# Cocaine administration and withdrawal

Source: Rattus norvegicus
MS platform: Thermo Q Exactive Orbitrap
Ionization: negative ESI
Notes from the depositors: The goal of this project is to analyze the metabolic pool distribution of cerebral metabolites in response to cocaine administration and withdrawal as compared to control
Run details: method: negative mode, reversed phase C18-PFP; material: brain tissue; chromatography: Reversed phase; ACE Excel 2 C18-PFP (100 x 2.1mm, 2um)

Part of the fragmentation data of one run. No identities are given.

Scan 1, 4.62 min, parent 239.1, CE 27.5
very strong [over 50%]: 129.0 221.1
medium [4 to 15%]: 137.1 195.1
weak [up to 4%]: 83.1 111.0 155.0 177.1 222.0 223.1

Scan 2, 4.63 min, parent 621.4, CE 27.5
very strong [over 50%]: 535.4 559.4
strong [15 to 50%]: 536.5 560.5 603.4
medium [4 to 15%]: 604.5
weak [up to 4%]: 487.3 577.6

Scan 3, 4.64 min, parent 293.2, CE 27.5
very strong [over 50%]: 236.1
strong [15 to 50%]: 221.2

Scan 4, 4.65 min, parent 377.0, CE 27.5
very strong [over 50%]: 314.9
medium [4 to 15%]: 358.9
weak [up to 4%]: 293.1

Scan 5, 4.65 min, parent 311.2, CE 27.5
very strong [over 50%]: 249.3
strong [15 to 50%]: 293.2
medium [4 to 15%]: 250.3
weak [up to 4%]: 294.2

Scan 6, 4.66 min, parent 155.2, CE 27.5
very strong [over 50%]: 155.2
medium [4 to 15%]: 127.0
weak [up to 4%]: 70.9 109.1 111.1 111.9 113.1 113.9 114.8 123.0 124.9 127.9 136.0 137.1 146.1

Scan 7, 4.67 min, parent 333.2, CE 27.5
very strong [over 50%]: 285.2 287.3
strong [15 to 50%]: 288.2
medium [4 to 15%]: 203.1 205.2 217.1 286.2 315.3
weak [up to 4%]: 231.2 283.4

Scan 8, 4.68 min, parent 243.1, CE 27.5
very strong [over 50%]: 125.0
medium [4 to 15%]: 169.1

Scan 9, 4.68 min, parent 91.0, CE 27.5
very strong [over 50%]: 91.0
medium [4 to 15%]: 59.0 70.9
weak [up to 4%]: 89.0

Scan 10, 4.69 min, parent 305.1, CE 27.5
very strong [over 50%]: 277.1
strong [15 to 50%]: 278.1
medium [4 to 15%]: 249.0 251.0 263.0
weak [up to 4%]: 250.1 261.1 305.2

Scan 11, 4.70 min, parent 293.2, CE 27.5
very strong [over 50%]: 236.1
strong [15 to 50%]: 193.1 221.1 249.1
weak [up to 4%]: 194.2 250.2

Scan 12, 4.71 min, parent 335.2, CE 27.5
very strong [over 50%]: 273.2 317.1
strong [15 to 50%]: 274.2 291.2
medium [4 to 15%]: 271.3 294.9 299.1 318.2
weak [up to 4%]: 292.3

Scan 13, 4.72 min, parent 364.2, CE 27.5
very strong [over 50%]: 246.2 320.2
medium [4 to 15%]: 247.1 290.2 321.2
weak [up to 4%]: 264.2 291.3 319.0

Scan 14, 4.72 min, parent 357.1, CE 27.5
very strong [over 50%]: 314.2
strong [15 to 50%]: 313.4 339.2
medium [4 to 15%]: 297.2
weak [up to 4%]: 294.1 295.2 311.2 312.4

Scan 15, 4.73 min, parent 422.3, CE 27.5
very strong [over 50%]: 316.1
strong [15 to 50%]: 123.9 203.0 232.1 256.0
medium [4 to 15%]: 229.1 257.1 314.2 317.2 377.2 378.1 406.3 407.4
weak [up to 4%]: 150.9 204.0 216.0 231.0 391.1 392.3 394.2 403.1 404.2

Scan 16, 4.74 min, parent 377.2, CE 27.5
very strong [over 50%]: 297.2
strong [15 to 50%]: 298.3
medium [4 to 15%]: 302.3 315.0 332.0 334.4 350.1 359.2 360.3
weak [up to 4%]: 271.1 303.1 310.1 314.0 333.1 335.0 344.0 358.2

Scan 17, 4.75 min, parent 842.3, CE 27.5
very strong [over 50%]: 780.6
strong [15 to 50%]: 695.4 721.4
medium [4 to 15%]: 722.1 765.5 779.8 796.8 822.8 827.9
weak [up to 4%]: 457.5 527.2 625.3 722.8 752.4 781.4 797.8 810.8

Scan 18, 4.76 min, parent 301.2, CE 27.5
very strong [over 50%]: 227.1
weak [up to 4%]: 256.9

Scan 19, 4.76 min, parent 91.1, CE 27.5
very strong [over 50%]: 90.9
medium [4 to 15%]: 71.0 89.0
weak [up to 4%]: 58.9

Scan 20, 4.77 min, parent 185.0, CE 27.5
very strong [over 50%]: 141.1 166.9 185.1
strong [15 to 50%]: 89.0 97.0
medium [4 to 15%]: 69.0 112.1 114.9 125.0 127.0 140.1 143.3 153.0 157.2
weak [up to 4%]: 85.0 90.0 94.2 100.8 111.1 112.8 123.1 138.9 155.0 164.1 165.0

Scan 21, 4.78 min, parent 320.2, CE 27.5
very strong [over 50%]: 276.2
medium [4 to 15%]: 277.2

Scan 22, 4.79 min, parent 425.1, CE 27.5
very strong [over 50%]: 381.1
strong [15 to 50%]: 382.2
medium [4 to 15%]: 362.8

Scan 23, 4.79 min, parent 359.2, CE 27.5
very strong [over 50%]: 297.2 315.2 341.2
strong [15 to 50%]: 298.3
medium [4 to 15%]: 203.1 217.1 271.2 281.2 316.3 323.2 342.2
weak [up to 4%]: 163.1 164.1 189.1

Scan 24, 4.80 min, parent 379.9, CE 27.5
very strong [over 50%]: 347.9

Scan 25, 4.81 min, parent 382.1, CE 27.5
very strong [over 50%]: 350.0
strong [15 to 50%]: 348.9

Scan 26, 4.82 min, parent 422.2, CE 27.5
very strong [over 50%]: 316.1
strong [15 to 50%]: 124.0 256.1
medium [4 to 15%]: 203.0 232.1 317.2
weak [up to 4%]: 151.0 231.4 257.2 392.2 406.2 407.3

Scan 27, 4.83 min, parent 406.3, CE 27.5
very strong [over 50%]: 362.3
strong [15 to 50%]: 288.2 332.2
medium [4 to 15%]: 363.4
weak [up to 4%]: 306.2

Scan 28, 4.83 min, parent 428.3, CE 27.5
very strong [over 50%]: 354.1
strong [15 to 50%]: 265.2 384.2
medium [4 to 15%]: 266.2 325.1 327.2 385.2 409.1
weak [up to 4%]: 263.2 328.4 367.2 410.2

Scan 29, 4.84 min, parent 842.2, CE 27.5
very strong [over 50%]: 780.4
strong [15 to 50%]: 695.4 721.4
medium [4 to 15%]: 722.4 765.5 779.1 797.0
weak [up to 4%]: 480.2 824.1

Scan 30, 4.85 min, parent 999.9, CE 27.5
very strong [over 50%]: 985.4
strong [15 to 50%]: 980.6
weak [up to 4%]: 982.3

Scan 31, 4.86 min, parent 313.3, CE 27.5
very strong [over 50%]: 251.2
strong [15 to 50%]: 295.2
medium [4 to 15%]: 252.3 296.2

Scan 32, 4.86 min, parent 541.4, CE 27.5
very strong [over 50%]: 379.2
strong [15 to 50%]: 380.3 497.2
medium [4 to 15%]: 496.0 506.5 507.7 508.3 524.6
weak [up to 4%]: 290.3 335.1 336.3 361.3 407.1 421.2 467.1 498.3 514.9 522.2 523.4

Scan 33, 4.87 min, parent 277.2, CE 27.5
very strong [over 50%]: 233.2
strong [15 to 50%]: 205.2 234.2
medium [4 to 15%]: 206.1 221.1

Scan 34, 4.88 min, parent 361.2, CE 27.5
very strong [over 50%]: 299.3
strong [15 to 50%]: 300.3 317.3 343.2
medium [4 to 15%]: 318.3 344.3
weak [up to 4%]: 325.3

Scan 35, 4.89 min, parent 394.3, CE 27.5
very strong [over 50%]: 265.2 376.2
strong [15 to 50%]: 128.0 350.3
medium [4 to 15%]: 266.3 377.3
weak [up to 4%]: 351.3

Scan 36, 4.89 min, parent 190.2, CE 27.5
very strong [over 50%]: 190.2
medium [4 to 15%]: 189.4

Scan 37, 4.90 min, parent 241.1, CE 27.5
very strong [over 50%]: 129.0 223.1
medium [4 to 15%]: 111.0 195.2 197.1
weak [up to 4%]: 83.0 85.0 221.1 224.1

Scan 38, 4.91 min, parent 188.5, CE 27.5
very strong [over 50%]: 188.3
medium [4 to 15%]: 169.3
weak [up to 4%]: 125.1 128.0 131.1 144.1 155.0 157.2 171.2

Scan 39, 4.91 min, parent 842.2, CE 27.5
very strong [over 50%]: 780.3
strong [15 to 50%]: 695.3 721.4
medium [4 to 15%]: 722.4 765.5

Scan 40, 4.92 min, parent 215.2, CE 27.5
very strong [over 50%]: 197.1
strong [15 to 50%]: 169.1
medium [4 to 15%]: 170.1 179.1 195.1 198.2
weak [up to 4%]: 171.0
